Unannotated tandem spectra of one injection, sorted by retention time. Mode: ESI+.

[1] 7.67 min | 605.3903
• 87.0408 — 3
• 87.0860 — 3
• 89.0579 — 9
• 119.0940 — 4
• 177.1214 — 4
• 232.1306 — 3
• 311.2936 — 25
• 312.2993 — 8
• 602.3838 — 3
• 602.4413 — 17
• 602.9175 — 11
• 603.4053 — 9
• 603.4359 — 11
• 605.3914 — 100

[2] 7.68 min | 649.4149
• 117.0898 — 19
• 175.1301 — 12
• 177.1122 — 6
• 233.1740 — 11
• 311.2940 — 9
• 312.3052 — 8
• 645.4542 — 10
• 645.4873 — 10
• 646.3906 — 8
• 646.4649 — 44
• 646.9293 — 10
• 647.4242 — 16
• 647.4625 — 22
• 649.4175 — 100

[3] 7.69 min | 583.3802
• 89.0614 — 7
• 90.0610 — 4
• 103.0735 — 4
• 133.0895 — 9
• 177.1083 — 6
• 311.2992 — 11
• 312.2989 — 9
• 558.0078 — 7
• 568.4964 — 6
• 573.3860 — 6
• 580.8784 — 7
• 581.3766 — 6
• 581.8728 — 5
• 583.3767 — 100

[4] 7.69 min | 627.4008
• 85.0998 — 7
• 133.0853 — 9
• 311.2943 — 24
• 439.3530 — 6
• 609.5008 — 7
• 610.4834 — 6
• 623.0325 — 9
• 623.9186 — 5
• 624.0300 — 40
• 624.4094 — 7
• 624.9078 — 17
• 625.0358 — 13
• 625.4537 — 25
• 627.4059 — 100

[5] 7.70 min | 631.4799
• 89.0589 — 2
• 139.1514 — 1
• 189.1105 — 2
• 190.1242 — 1
• 209.1183 — 1
• 227.1814 — 1
• 425.3826 — 2
• 627.9023 — 14
• 628.4122 — 11
• 628.9020 — 2
• 629.4620 — 8
• 629.5347 — 2
• 629.8911 — 2
• 631.4761 — 100

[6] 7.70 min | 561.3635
• 89.0595 — 10
• 133.0840 — 6
• 177.1116 — 7
• 281.2850 — 6
• 311.2961 — 53
• 312.2975 — 6
• 503.3051 — 8
• 557.3957 — 8
• 558.2836 — 6
• 558.4075 — 28
• 559.3129 — 7
• 559.3560 — 13
• 559.4088 — 20
• 561.3685 — 100

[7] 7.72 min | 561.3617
• 85.1021 — 5
• 133.0839 — 4
• 177.1111 — 6
• 254.1394 — 7
• 283.3145 — 4
• 311.2896 — 10
• 312.3044 — 6
• 398.2522 — 4
• 546.3080 — 4
• 558.4028 — 17
• 559.3514 — 18
• 559.4006 — 16
• 559.8217 — 5
• 561.3655 — 100

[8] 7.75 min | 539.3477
• 89.0641 — 4
• 103.0742 — 4
• 113.1309 — 4
• 282.2794 — 3
• 311.2911 — 8
• 312.3029 — 5
• 409.0892 — 4
• 423.3577 — 4
• 473.0840 — 4
• 503.3749 — 4
• 537.2849 — 3
• 537.3675 — 9
• 537.8284 — 3
• 539.3488 — 100

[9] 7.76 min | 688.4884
• 117.0886 — 70
• 117.1387 — 23
• 175.1332 — 35
• 186.1235 — 100
• 302.2053 — 38
• 325.2959 — 23
• 345.2238 — 30
• 371.2216 — 22
• 685.4635 — 57
• 685.4964 — 66
• 685.7738 — 34
• 686.4531 — 61
• 686.4806 — 66
• 686.9534 — 68

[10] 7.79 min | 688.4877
• 81.0314 — 23
• 89.0566 — 47
• 99.0770 — 27
• 101.0979 — 21
• 117.0913 — 100
• 157.1045 — 23
• 175.1329 — 83
• 186.1236 — 70
• 215.1436 — 49
• 233.1749 — 28
• 244.1730 — 24
• 311.2964 — 29
• 685.4810 — 66
• 686.4327 — 25

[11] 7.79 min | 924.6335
• 113.0617 — 2
• 453.3286 — 2
• 608.3817 — 2
• 905.6335 — 3
• 920.5419 — 4
• 920.5930 — 4
• 920.6732 — 3
• 921.1240 — 3
• 921.6401 — 8
• 922.0119 — 18
• 922.5999 — 3
• 922.6687 — 3
• 923.0765 — 3
• 924.6296 — 100

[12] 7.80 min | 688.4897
• 99.0785 — 26
• 117.0903 — 100
• 175.1340 — 52
• 176.1384 — 20
• 186.1229 — 31
• 215.1432 — 35
• 233.1764 — 21
• 244.1638 — 26
• 255.1573 — 19
• 273.1880 — 26
• 311.2900 — 17
• 685.3417 — 18
• 685.4818 — 35
• 686.4606 — 38

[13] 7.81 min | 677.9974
• 115.0745 — 4
• 117.0907 — 17
• 133.0840 — 2
• 137.1053 — 4
• 175.1323 — 12
• 204.1572 — 6
• 233.1755 — 3
• 262.1926 — 4
• 311.2945 — 3
• 643.4682 — 3
• 674.4913 — 5
• 674.9364 — 2
• 675.5024 — 100
• 675.6349 — 4

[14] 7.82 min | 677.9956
• 101.0887 — 2
• 115.0712 — 3
• 117.0915 — 8
• 137.1035 — 2
• 175.1333 — 16
• 176.1357 — 4
• 204.1577 — 6
• 233.1745 — 8
• 291.2136 — 3
• 311.2916 — 4
• 393.3545 — 3
• 657.4661 — 3
• 674.4301 — 4
• 675.5017 — 100

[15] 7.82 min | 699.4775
• 85.0989 — 4
• 89.0599 — 8
• 138.0886 — 4
• 175.1346 — 4
• 312.3029 — 4
• 345.1787 — 3
• 540.4623 — 13
• 555.3974 — 3
• 684.0529 — 4
• 696.4475 — 6
• 696.5145 — 6
• 697.0916 — 4
• 697.4647 — 11
• 699.4771 — 100

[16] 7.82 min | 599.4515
• 133.0892 — 6
• 188.1004 — 4
• 213.1510 — 4
• 273.1883 — 5
• 289.1371 — 5
• 422.1949 — 4
• 439.3522 — 6
• 583.7018 — 4
• 596.4098 — 9
• 596.8727 — 8
• 597.3722 — 31
• 597.4299 — 19
• 597.7128 — 34
• 599.4492 — 100

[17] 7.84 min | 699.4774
• 133.0864 — 8
• 157.1060 — 4
• 242.0367 — 5
• 268.1995 — 5
• 291.2245 — 4
• 311.2899 — 10
• 437.3441 — 3
• 522.4470 — 6
• 540.4647 — 9
• 696.3873 — 4
• 696.4609 — 7
• 697.0071 — 4
• 697.4913 — 15
• 699.4734 — 100

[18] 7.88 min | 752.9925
• 89.0572 — 5
• 157.0872 — 3
• 166.1230 — 2
• 241.2501 — 2
• 409.3649 — 3
• 748.5270 — 10
• 749.3650 — 2
• 749.5311 — 100
• 749.9726 — 5
• 750.0197 — 9
• 750.5244 — 31
• 751.0073 — 7
• 752.9898 — 97

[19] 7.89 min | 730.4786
• 89.0575 — 5
• 133.0855 — 6
• 177.1087 — 3
• 201.0799 — 2
• 244.1600 — 2
• 287.1772 — 3
• 311.2971 — 8
• 312.2998 — 9
• 719.9930 — 3
• 727.5000 — 4
• 727.9994 — 25
• 728.4969 — 26
• 728.6134 — 3
• 730.4772 — 100

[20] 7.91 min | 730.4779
• 89.0593 — 6
• 117.0859 — 3
• 135.0864 — 2
• 221.1377 — 2
• 311.2966 — 2
• 312.3019 — 2
• 697.9694 — 2
• 719.4880 — 3
• 727.0021 — 2
• 727.4804 — 4
• 727.5377 — 2
• 728.0010 — 12
• 728.5010 — 29
• 730.4763 — 100

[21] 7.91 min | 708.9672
• 89.0603 — 2
• 117.0888 — 2
• 133.0847 — 6
• 175.1312 — 5
• 177.1133 — 3
• 204.1590 — 3
• 344.3269 — 2
• 421.2337 — 3
• 704.4978 — 4
• 705.5045 — 63
• 705.9846 — 9
• 706.5032 — 29
• 706.9879 — 7
• 708.9661 — 100

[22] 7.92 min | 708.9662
• 87.0431 — 3
• 89.0585 — 4
• 117.0876 — 7
• 133.0891 — 2
• 146.1150 — 2
• 175.1342 — 9
• 204.1514 — 3
• 233.1745 — 4
• 704.4995 — 4
• 705.5040 — 63
• 705.9823 — 13
• 706.4977 — 25
• 706.9903 — 9
• 708.9652 — 100

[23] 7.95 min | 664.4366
• 89.0608 — 3
• 97.0979 — 2
• 117.0899 — 2
• 133.0837 — 2
• 177.1129 — 6
• 221.1365 — 5
• 393.3541 — 2
• 653.4483 — 4
• 653.9548 — 3
• 660.4724 — 29
• 661.4780 — 47
• 661.9602 — 11
• 662.4688 — 18
• 664.4373 — 100

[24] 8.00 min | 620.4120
• 245.9374 — 16
• 269.9353 — 13
• 289.9439 — 15
• 331.9530 — 20
• 351.9599 — 15
• 393.9709 — 21
• 413.9772 — 17
• 455.9876 — 18
• 475.9948 — 18
• 477.9905 — 26
• 540.0056 — 73
• 558.0178 — 27
• 617.4534 — 27
• 620.4108 — 100

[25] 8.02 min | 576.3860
• 89.0599 — 5
• 133.0865 — 2
• 166.0910 — 2
• 177.1100 — 3
• 254.1425 — 3
• 312.2981 — 1
• 342.1992 — 2
• 565.3909 — 2
• 565.8907 — 1
• 566.3983 — 3
• 573.4199 — 23
• 573.9124 — 5
• 574.4156 — 5
• 576.3846 — 100

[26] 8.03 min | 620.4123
• 245.9361 — 19
• 247.9329 — 18
• 269.9365 — 15
• 289.9444 — 16
• 290.9282 — 16
• 331.9524 — 16
• 393.9720 — 23
• 413.9775 — 20
• 455.9846 — 15
• 475.9934 — 19
• 477.9910 — 27
• 540.0059 — 74
• 558.0181 — 33
• 620.4120 — 100

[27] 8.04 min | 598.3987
• 89.0571 — 3
• 133.0851 — 4
• 134.0911 — 2
• 166.0893 — 2
• 210.1183 — 2
• 330.2442 — 1
• 336.2656 — 1
• 587.4037 — 2
• 588.4012 — 1
• 595.4236 — 1
• 595.4703 — 1
• 595.9166 — 5
• 596.4266 — 7
• 598.3993 — 100

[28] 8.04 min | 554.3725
• 89.0583 — 3
• 133.0846 — 4
• 166.0914 — 3
• 188.1024 — 2
• 221.1391 — 2
• 232.1287 — 3
• 254.1440 — 2
• 289.1626 — 1
• 417.2369 — 2
• 417.7456 — 2
• 543.3814 — 3
• 543.8925 — 1
• 552.3928 — 4
• 554.3713 — 100

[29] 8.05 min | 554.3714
• 85.1030 — 1
• 89.0591 — 5
• 166.0868 — 2
• 199.1267 — 1
• 232.1287 — 1
• 336.2563 — 1
• 417.2338 — 2
• 543.3748 — 4
• 543.8833 — 4
• 544.3777 — 2
• 551.3945 — 2
• 551.8917 — 2
• 552.3938 — 3
• 554.3716 — 100

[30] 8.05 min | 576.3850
• 89.0590 — 3
• 133.0843 — 4
• 144.0768 — 1
• 177.1141 — 3
• 188.1031 — 2
• 254.1367 — 1
• 276.1584 — 2
• 428.2551 — 1
• 565.3875 — 2
• 565.8960 — 3
• 573.4245 — 4
• 573.9080 — 5
• 574.4058 — 4
• 576.3853 — 100

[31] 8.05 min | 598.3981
• 89.0605 — 2
• 133.0837 — 2
• 166.0930 — 2
• 243.1204 — 1
• 341.3367 — 1
• 461.2664 — 2
• 587.4100 — 4
• 587.9072 — 3
• 595.4291 — 2
• 595.9158 — 7
• 596.4169 — 2
• 596.4884 — 1
• 596.6997 — 1
• 598.3973 — 100

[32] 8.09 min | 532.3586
• 89.0596 — 5
• 133.0871 — 2
• 166.0883 — 3
• 177.1117 — 3
• 210.1153 — 3
• 232.1283 — 2
• 254.1418 — 2
• 314.2434 — 1
• 521.3636 — 3
• 521.8696 — 2
• 529.4036 — 3
• 529.8837 — 2
• 530.3796 — 3
• 532.3597 — 100

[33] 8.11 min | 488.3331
• 89.0586 — 7
• 109.0765 — 2
• 133.0869 — 3
• 175.0974 — 2
• 177.1105 — 3
• 221.1342 — 2
• 253.2889 — 2
• 254.1481 — 4
• 373.3458 — 2
• 413.2955 — 2
• 469.3577 — 2
• 477.3469 — 3
• 485.3714 — 4
• 488.3328 — 100

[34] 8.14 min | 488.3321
• 85.0977 — 2
• 133.0868 — 2
• 177.1087 — 4
• 188.1023 — 2
• 216.1889 — 2
• 233.1171 — 3
• 235.1308 — 3
• 329.1907 — 2
• 351.2035 — 2
• 352.7083 — 2
• 419.2214 — 2
• 478.3499 — 2
• 485.3730 — 4
• 488.3336 — 100

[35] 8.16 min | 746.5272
• 99.0787 — 45
• 117.0916 — 48
• 175.1339 — 82
• 186.1230 — 95
• 215.1452 — 100
• 244.1637 — 78
• 245.1664 — 42
• 302.2064 — 51
• 311.2893 — 40
• 505.3247 — 38
• 621.4223 — 39
• 743.4638 — 61
• 743.5034 — 60
• 744.5005 — 39

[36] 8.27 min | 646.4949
• 81.0336 — 2
• 619.3857 — 2
• 643.3604 — 2
• 643.4168 — 3
• 643.4651 — 4
• 644.4115 — 2
• 646.4947 — 100

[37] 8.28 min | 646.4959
• 139.0790 — 1
• 181.0849 — 1
• 232.1384 — 1
• 251.1324 — 1
• 403.2535 — 2
• 431.1483 — 1
• 643.4061 — 2
• 643.4559 — 5
• 644.4250 — 4
• 644.5137 — 1
• 646.4951 — 100

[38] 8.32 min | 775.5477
• 117.0890 — 58
• 175.1315 — 100
• 186.1212 — 32
• 215.1457 — 48
• 233.1766 — 36
• 244.1688 — 43
• 371.2425 — 22
• 563.3743 — 20
• 621.4159 — 26
• 737.5179 — 21
• 771.5235 — 20
• 771.9885 — 21
• 773.5134 — 21
• 773.5685 — 18

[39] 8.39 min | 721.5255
• 101.0650 — 3
• 145.1088 — 3
• 243.1159 — 5
• 331.1750 — 5
• 411.3605 — 4
• 702.4929 — 4
• 717.5477 — 4
• 718.4460 — 3
• 718.5021 — 6
• 718.5613 — 3
• 718.9431 — 4
• 719.4289 — 6
• 719.5015 — 10
• 721.5213 — 100

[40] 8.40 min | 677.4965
• 81.0307 — 4
• 85.0677 — 5
• 99.0828 — 5
• 155.0682 — 5
• 156.1348 — 4
• 175.1086 — 4
• 209.1400 — 5
• 235.1331 — 4
• 282.2804 — 6
• 417.2277 — 5
• 674.6252 — 7
• 675.3709 — 7
• 675.4802 — 14
• 677.4973 — 100

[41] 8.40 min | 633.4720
• 107.0878 — 5
• 123.0806 — 5
• 176.1313 — 5
• 214.1582 — 5
• 264.1310 — 5
• 265.1961 — 6
• 301.1595 — 7
• 367.2633 — 5
• 615.5107 — 7
• 630.3787 — 6
• 630.4732 — 7
• 631.4370 — 15
• 631.4676 — 8
• 633.4659 — 100

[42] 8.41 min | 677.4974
• 188.1155 — 4
• 223.1504 — 5
• 265.2025 — 9
• 367.2643 — 4
• 425.3575 — 4
• 606.0240 — 4
• 639.3901 — 7
• 674.4539 — 6
• 674.5015 — 8
• 675.3798 — 5
• 675.4605 — 14
• 675.6259 — 10
• 675.9202 — 6
• 677.4961 — 100

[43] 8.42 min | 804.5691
• 117.0914 — 100
• 118.0905 — 25
• 175.1333 — 58
• 186.1223 — 65
• 215.1427 — 28
• 233.1717 — 48
• 244.1684 — 71
• 291.2081 — 31
• 331.2302 — 31
• 801.5048 — 37
• 801.5694 — 64
• 802.5162 — 45
• 802.5715 — 30
• 803.0150 — 64

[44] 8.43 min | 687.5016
• 225.0452 — 6
• 297.0791 — 2
• 355.0767 — 3
• 373.0971 — 3
• 429.0890 — 4
• 430.1052 — 4
• 586.4152 — 3
• 684.4637 — 4
• 684.6042 — 3
• 684.9564 — 4
• 684.9952 — 3
• 685.3993 — 3
• 685.4800 — 12
• 687.5028 — 100

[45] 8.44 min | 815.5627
• 157.1204 — 2
• 273.1861 — 5
• 331.2147 — 4
• 389.2631 — 3
• 555.3376 — 3
• 811.5124 — 4
• 811.5645 — 8
• 812.0364 — 2
• 812.5081 — 3
• 812.5720 — 6
• 812.8948 — 3
• 813.0845 — 9
• 813.5821 — 10
• 815.5616 — 100

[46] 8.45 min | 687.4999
• 137.1057 — 2
• 223.0645 — 5
• 233.1738 — 3
• 297.0819 — 2
• 310.3220 — 2
• 311.2898 — 3
• 355.0664 — 4
• 359.0404 — 3
• 417.2996 — 3
• 684.4746 — 9
• 684.5806 — 3
• 684.9770 — 5
• 685.5052 — 12
• 687.5012 — 100

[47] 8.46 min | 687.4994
• 117.0897 — 4
• 244.1770 — 4
• 267.1208 — 4
• 344.2376 — 4
• 407.3192 — 4
• 431.2762 — 6
• 683.5397 — 4
• 683.9416 — 4
• 684.4183 — 5
• 684.4743 — 6
• 685.3460 — 4
• 685.4455 — 4
• 685.4955 — 10
• 687.5016 — 100

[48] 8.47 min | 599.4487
• 125.1295 — 2
• 173.1613 — 3
• 177.1282 — 2
• 260.2366 — 5
• 298.2760 — 2
• 560.5015 — 5
• 561.5146 — 5
• 579.4790 — 3
• 580.5352 — 5
• 596.4047 — 3
• 597.3777 — 2
• 597.4355 — 7
• 597.9032 — 2
• 599.4496 — 100

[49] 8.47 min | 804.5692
• 117.0902 — 100
• 157.1043 — 25
• 175.1337 — 29
• 186.1234 — 82
• 215.1439 — 74
• 244.1666 — 38
• 302.2073 — 29
• 389.2611 — 30
• 800.5493 — 32
• 801.0486 — 24
• 801.5129 — 49
• 801.5622 — 65
• 802.5680 — 39
• 804.5580 — 34

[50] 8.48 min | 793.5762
• 101.0958 — 21
• 115.0745 — 30
• 117.0903 — 100
• 175.1308 — 58
• 176.1367 — 20
• 233.1773 — 66
• 262.1978 — 20
• 291.2169 — 45
• 309.2798 — 21
• 789.5695 — 27
• 789.9916 — 21
• 790.5266 — 21
• 791.5309 — 22
• 791.5806 — 34

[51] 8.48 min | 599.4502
• 81.0324 — 2
• 131.0830 — 2
• 260.2397 — 4
• 317.1603 — 2
• 343.2479 — 1
• 411.3570 — 2
• 560.5042 — 9
• 561.5021 — 6
• 578.5024 — 2
• 580.5279 — 3
• 597.3563 — 2
• 597.4122 — 2
• 597.4706 — 4
• 599.4497 — 100

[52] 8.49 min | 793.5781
• 87.0452 — 21
• 99.0793 — 34
• 115.0722 — 22
• 117.0922 — 46
• 175.1323 — 100
• 195.1526 — 38
• 204.1537 — 67
• 233.1749 — 59
• 262.1942 — 27
• 291.2119 — 39
• 545.4390 — 22
• 789.5098 — 23
• 790.5272 — 33
• 791.5790 — 58

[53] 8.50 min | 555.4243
• 123.0362 — 2
• 145.1031 — 1
• 209.1938 — 1
• 262.2551 — 2
• 282.2726 — 3
• 345.2146 — 2
• 403.3281 — 2
• 518.4792 — 1
• 552.4277 — 2
• 552.5005 — 3
• 553.3585 — 2
• 553.5170 — 2
• 553.8665 — 2
• 555.4225 — 100

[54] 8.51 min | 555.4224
• 123.0419 — 2
• 138.1480 — 2
• 155.1111 — 3
• 184.1064 — 3
• 186.1232 — 3
• 319.2164 — 2
• 327.1819 — 3
• 454.3695 — 2
• 535.2847 — 2
• 552.3735 — 5
• 552.5828 — 2
• 553.2825 — 2
• 553.3402 — 4
• 555.4247 — 100

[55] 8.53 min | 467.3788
• 119.0804 — 52
• 127.0754 — 35
• 149.1302 — 51
• 163.1494 — 100
• 206.1999 — 64
• 223.0916 — 43
• 229.1958 — 56
• 231.2126 — 53
• 255.2098 — 68
• 283.2477 — 62
• 348.2139 — 44
• 407.3647 — 95
• 409.3769 — 42
• 464.8938 — 43

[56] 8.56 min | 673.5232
• 282.2759 — 6
• 394.3525 — 7
• 406.3632 — 6
• 411.3649 — 6
• 412.3640 — 6
• 423.3583 — 9
• 548.4146 — 8
• 596.2946 — 6
• 635.2885 — 7
• 669.4966 — 9
• 670.5149 — 13
• 670.9373 — 10
• 671.4738 — 23
• 673.5186 — 100

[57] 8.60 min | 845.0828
• 117.0897 — 4
• 175.1334 — 3
• 191.1437 — 3
• 376.3110 — 2
• 506.3400 — 3
• 684.6019 — 3
• 694.4379 — 3
• 720.9589 — 2
• 841.5699 — 10
• 842.1105 — 7
• 842.6073 — 19
• 843.1189 — 7
• 843.5688 — 17
• 845.0836 — 100

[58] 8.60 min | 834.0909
• 81.0305 — 21
• 117.0915 — 100
• 186.1232 — 66
• 233.1760 — 90
• 244.1653 — 32
• 273.1913 — 29
• 302.2059 — 35
• 389.2737 — 22
• 634.5831 — 20
• 737.5031 — 24
• 830.5261 — 21
• 831.5642 — 23
• 832.0501 — 19
• 832.2281 — 19

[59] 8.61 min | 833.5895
• 99.0822 — 42
• 115.0783 — 34
• 117.0915 — 100
• 175.1331 — 88
• 186.1233 — 78
• 215.1432 — 69
• 233.1742 — 60
• 244.1672 — 49
• 273.1853 — 48
• 302.2075 — 32
• 829.5564 — 30
• 830.5930 — 37
• 831.5782 — 43
• 831.6185 — 31

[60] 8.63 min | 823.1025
• 108.0843 — 28
• 115.0735 — 25
• 117.0915 — 72
• 159.1412 — 21
• 166.1312 — 21
• 175.1312 — 100
• 204.1469 — 30
• 233.1760 — 78
• 291.2150 — 79
• 291.7184 — 22
• 642.5170 — 24
• 819.5593 — 26
• 819.6023 — 29
• 821.5859 — 25

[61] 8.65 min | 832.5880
• 117.0905 — 100
• 175.1335 — 61
• 186.1220 — 43
• 215.1476 — 43
• 244.1652 — 40
• 273.1878 — 43
• 302.2098 — 39
• 389.2473 — 33
• 652.5965 — 25
• 829.5408 — 34
• 829.5949 — 39
• 830.0590 — 33
• 830.5273 — 34
• 830.5815 — 53

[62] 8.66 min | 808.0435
• 99.0803 — 17
• 101.0606 — 17
• 233.1631 — 14
• 243.1572 — 17
• 329.1888 — 13
• 441.2889 — 16
• 517.3994 — 12
• 639.4679 — 11
• 775.9918 — 11
• 804.5258 — 22
• 804.5787 — 24
• 805.5604 — 27
• 806.5256 — 21
• 808.0428 — 100

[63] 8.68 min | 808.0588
• 204.1544 — 14
• 233.1768 — 15
• 367.1916 — 9
• 462.3539 — 11
• 636.4478 — 9
• 644.3837 — 11
• 666.0450 — 10
• 804.5524 — 26
• 804.6325 — 10
• 805.0569 — 11
• 805.5688 — 26
• 806.0507 — 9
• 806.5076 — 14
• 808.0485 — 100

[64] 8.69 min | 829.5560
• 115.0731 — 22
• 117.0901 — 30
• 175.1319 — 22
• 185.1164 — 19
• 206.1378 — 20
• 243.1588 — 15
• 331.2287 — 14
• 389.2466 — 18
• 634.5779 — 12
• 652.5958 — 12
• 783.5280 — 12
• 826.0652 — 14
• 827.5911 — 34
• 829.5530 — 100

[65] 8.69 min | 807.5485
• 85.0996 — 12
• 87.0424 — 13
• 108.0868 — 12
• 117.0900 — 26
• 118.0932 — 13
• 137.1076 — 17
• 175.1331 — 14
• 233.1731 — 20
• 803.5394 — 30
• 803.5881 — 25
• 804.5392 — 14
• 804.5771 — 18
• 805.5349 — 33
• 807.5419 — 100

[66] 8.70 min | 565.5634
• 149.1366 — 15
• 168.1002 — 13
• 233.1734 — 21
• 281.2957 — 31
• 282.2839 — 100
• 283.2771 — 23
• 309.3249 — 21
• 310.3105 — 70
• 324.3396 — 14
• 453.2195 — 14
• 562.5623 — 67
• 563.4727 — 13
• 563.5716 — 63
• 565.5656 — 58

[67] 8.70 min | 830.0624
• 101.0968 — 10
• 115.0742 — 13
• 117.0914 — 24
• 185.1118 — 11
• 233.1808 — 11
• 244.1628 — 12
• 264.1796 — 11
• 563.3708 — 21
• 807.0535 — 12
• 826.5449 — 13
• 827.5550 — 13
• 827.5985 — 17
• 828.5589 — 23
• 830.0629 — 100

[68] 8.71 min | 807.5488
• 117.0855 — 11
• 137.1073 — 11
• 175.1349 — 16
• 233.1671 — 12
• 307.2629 — 12
• 383.2012 — 11
• 599.4464 — 11
• 644.5425 — 10
• 730.4662 — 10
• 803.5751 — 24
• 804.1226 — 11
• 805.5835 — 22
• 806.0135 — 11
• 807.5458 — 100

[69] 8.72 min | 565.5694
• 111.0834 — 13
• 185.1195 — 17
• 281.2920 — 72
• 282.2779 — 100
• 294.2769 — 13
• 310.3072 — 54
• 311.3115 — 33
• 327.3342 — 21
• 328.3438 — 12
• 467.3145 — 18
• 562.5673 — 95
• 563.4285 — 36
• 563.5709 — 47
• 565.5709 — 79

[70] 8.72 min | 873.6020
• 131.0687 — 7
• 166.1294 — 7
• 173.1325 — 7
• 309.1846 — 7
• 309.2765 — 7
• 340.3368 — 7
• 437.3024 — 7
• 683.5248 — 9
• 749.4730 — 8
• 869.5591 — 12
• 870.5497 — 7
• 871.5295 — 7
• 871.6107 — 23
• 873.6063 — 100

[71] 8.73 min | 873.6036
• 99.0812 — 5
• 115.0721 — 6
• 117.0876 — 7
• 307.2598 — 8
• 309.2791 — 9
• 683.8849 — 5
• 706.4661 — 7
• 869.5757 — 7
• 869.6298 — 11
• 870.0583 — 8
• 870.5869 — 16
• 871.1321 — 10
• 871.6111 — 17
• 873.6031 — 100

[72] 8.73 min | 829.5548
• 117.0917 — 10
• 118.0944 — 16
• 175.1285 — 13
• 244.1673 — 13
• 806.5681 — 16
• 807.0590 — 16
• 825.5472 — 18
• 825.5969 — 13
• 826.3157 — 19
• 826.5748 — 18
• 827.2314 — 11
• 827.4995 — 14
• 827.6075 — 31
• 829.5579 — 100

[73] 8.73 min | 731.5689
• 124.1133 — 6
• 137.1331 — 9
• 149.1011 — 8
• 171.1258 — 7
• 190.1419 — 6
• 280.2463 — 7
• 307.2634 — 10
• 391.2310 — 8
• 422.3458 — 8
• 719.5648 — 6
• 728.5255 — 8
• 729.4976 — 15
• 729.5578 — 15
• 731.5618 — 100

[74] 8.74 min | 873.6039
• 199.1325 — 4
• 236.1511 — 4
• 311.2956 — 4
• 519.4026 — 4
• 869.5762 — 9
• 869.8380 — 4
• 870.0598 — 5
• 870.1089 — 10
• 870.5749 — 7
• 870.6230 — 9
• 871.0891 — 10
• 871.5300 — 4
• 871.6344 — 19
• 873.5995 — 100

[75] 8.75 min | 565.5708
• 175.1347 — 16
• 281.2951 — 61
• 282.2823 — 100
• 283.2839 — 46
• 299.3073 — 18
• 309.3342 — 13
• 310.3133 — 97
• 311.3125 — 36
• 544.4463 — 12
• 562.5662 — 97
• 563.3657 — 24
• 563.4288 — 13
• 563.5634 — 29
• 565.5679 — 66

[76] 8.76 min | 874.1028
• 117.0903 — 5
• 175.1267 — 5
• 621.4235 — 3
• 645.9618 — 3
• 851.8271 — 3
• 870.0853 — 3
• 870.5829 — 5
• 870.6425 — 4
• 871.1252 — 11
• 871.6174 — 24
• 872.1157 — 5
• 872.3730 — 4
• 872.5898 — 21
• 874.1016 — 100

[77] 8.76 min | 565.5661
• 137.1058 — 13
• 175.1310 — 11
• 233.1820 — 12
• 281.2974 — 31
• 282.2801 — 92
• 283.2795 — 33
• 299.3015 — 18
• 309.3267 — 23
• 310.3091 — 100
• 311.3170 — 17
• 562.5655 — 66
• 563.4177 — 20
• 563.5667 — 43
• 565.5613 — 96

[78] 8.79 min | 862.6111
• 115.0745 — 54
• 117.0906 — 100
• 175.1357 — 27
• 185.1156 — 33
• 186.1245 — 54
• 215.1453 — 45
• 233.1768 — 28
• 244.1686 — 39
• 273.1885 — 30
• 360.2504 — 24
• 447.2913 — 35
• 858.5836 — 38
• 859.0742 — 38
• 859.5830 — 29

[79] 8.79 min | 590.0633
• 209.0256 — 11
• 255.2176 — 18
• 319.1860 — 11
• 335.2598 — 12
• 412.3029 — 12
• 412.3613 — 11
• 586.9011 — 13
• 587.4253 — 18
• 587.5534 — 96
• 588.3231 — 14
• 588.3881 — 12
• 588.4460 — 13
• 588.5563 — 35
• 590.0687 — 100

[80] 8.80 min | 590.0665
• 165.1003 — 7
• 186.1230 — 10
• 233.1829 — 9
• 307.1897 — 7
• 412.3650 — 11
• 587.3174 — 13
• 587.3967 — 11
• 587.4361 — 28
• 587.5514 — 75
• 587.9039 — 8
• 588.3801 — 9
• 588.4738 — 12
• 588.5522 — 23
• 590.0629 — 100

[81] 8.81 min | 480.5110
• 121.1026 — 5
• 211.0938 — 6
• 228.2299 — 5
• 237.2282 — 8
• 244.0016 — 7
• 297.1951 — 5
• 312.2651 — 5
• 394.3633 — 6
• 434.8923 — 6
• 460.4342 — 6
• 465.3664 — 5
• 477.3488 — 5
• 478.3643 — 7
• 480.5168 — 100

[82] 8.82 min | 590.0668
• 157.0926 — 11
• 310.3116 — 13
• 311.2648 — 16
• 412.3694 — 12
• 413.3666 — 11
• 497.4365 — 14
• 587.0494 — 11
• 587.3293 — 13
• 587.4159 — 43
• 587.5513 — 81
• 588.4113 — 18
• 588.4531 — 18
• 588.5507 — 72
• 590.0665 — 100

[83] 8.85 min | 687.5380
• 123.1152 — 6
• 185.1350 — 7
• 249.9079 — 8
• 297.9591 — 6
• 309.2784 — 9
• 531.7008 — 6
• 538.0148 — 6
• 583.3137 — 6
• 638.3857 — 6
• 684.6066 — 7
• 684.9780 — 7
• 685.4466 — 12
• 685.4989 — 31
• 687.5317 — 100

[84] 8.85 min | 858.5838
• 99.0793 — 11
• 115.0748 — 10
• 117.0924 — 23
• 175.1328 — 15
• 185.1131 — 10
• 186.1234 — 12
• 244.1673 — 12
• 387.2433 — 10
• 854.6448 — 16
• 855.5784 — 10
• 855.6222 — 11
• 856.0492 — 14
• 856.6053 — 15
• 858.5790 — 100

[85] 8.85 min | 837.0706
• 83.0898 — 13
• 166.1118 — 13
• 233.1717 — 12
• 291.2167 — 15
• 432.2694 — 11
• 651.5367 — 12
• 833.5595 — 22
• 834.0806 — 13
• 834.4340 — 11
• 834.5799 — 14
• 834.6354 — 13
• 835.5040 — 11
• 835.5532 — 25
• 837.0679 — 100

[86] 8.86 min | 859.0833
• 99.0798 — 20
• 117.0895 — 46
• 157.1243 — 20
• 175.1358 — 39
• 186.1277 — 32
• 215.1404 — 19
• 233.1734 — 22
• 244.1645 — 58
• 273.1858 — 24
• 836.0782 — 21
• 855.5816 — 21
• 857.1211 — 21
• 857.5800 — 34
• 859.0826 — 100

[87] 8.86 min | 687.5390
• 151.0723 — 5
• 157.1017 — 7
• 204.1974 — 5
• 283.2559 — 6
• 284.2595 — 5
• 361.1969 — 5
• 401.2314 — 8
• 429.2660 — 8
• 603.3583 — 6
• 630.0883 — 5
• 684.4740 — 16
• 685.4240 — 10
• 685.5145 — 34
• 687.5369 — 100

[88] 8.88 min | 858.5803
• 101.0938 — 13
• 115.0753 — 12
• 117.0913 — 18
• 175.1332 — 17
• 186.1161 — 13
• 233.1787 — 13
• 243.1593 — 15
• 273.1922 — 14
• 563.3841 — 26
• 781.0140 — 17
• 855.6385 — 19
• 856.0953 — 21
• 856.5940 — 23
• 858.5776 — 100

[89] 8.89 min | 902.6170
• 244.1628 — 8
• 315.1836 — 9
• 389.2790 — 10
• 666.4576 — 9
• 809.5005 — 9
• 840.6453 — 8
• 867.5069 — 12
• 898.6302 — 10
• 899.5977 — 9
• 899.6834 — 17
• 900.1860 — 10
• 900.6021 — 17
• 900.6543 — 30
• 902.6185 — 100

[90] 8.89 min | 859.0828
• 115.0770 — 20
• 117.0897 — 21
• 186.1282 — 27
• 215.1437 — 20
• 244.1688 — 14
• 313.1955 — 22
• 855.5606 — 15
• 855.6272 — 37
• 856.0952 — 14
• 856.5605 — 16
• 856.5908 — 14
• 857.1091 — 18
• 857.5731 — 30
• 859.0828 — 100

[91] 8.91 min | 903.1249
• 99.0784 — 5
• 117.0863 — 7
• 211.0993 — 7
• 261.2214 — 5
• 272.1974 — 6
• 309.2626 — 6
• 363.9230 — 6
• 638.4169 — 5
• 899.4718 — 5
• 899.6510 — 8
• 900.6268 — 11
• 900.6629 — 9
• 901.5660 — 17
• 903.1234 — 100
